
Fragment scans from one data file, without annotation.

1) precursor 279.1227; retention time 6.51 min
105.069 4
131.085 19
143.084 8
145.077 9
147.072 5
149.097 4
155.080 5
157.091 5
159.079 40
160.084 6
161.081 3
169.099 21
170.094 4
171.102 4
173.088 6
174.062 4
177.077 5
185.093 8
186.076 3
187.079 28
187.104 29
188.097 6
197.096 18
198.097 4
199.104 3
205.107 4
215.107 60
216.111 11
225.090 4
231.098 3
233.116 14
243.102 16
244.102 3
261.113 17
262.112 4
279.122 100
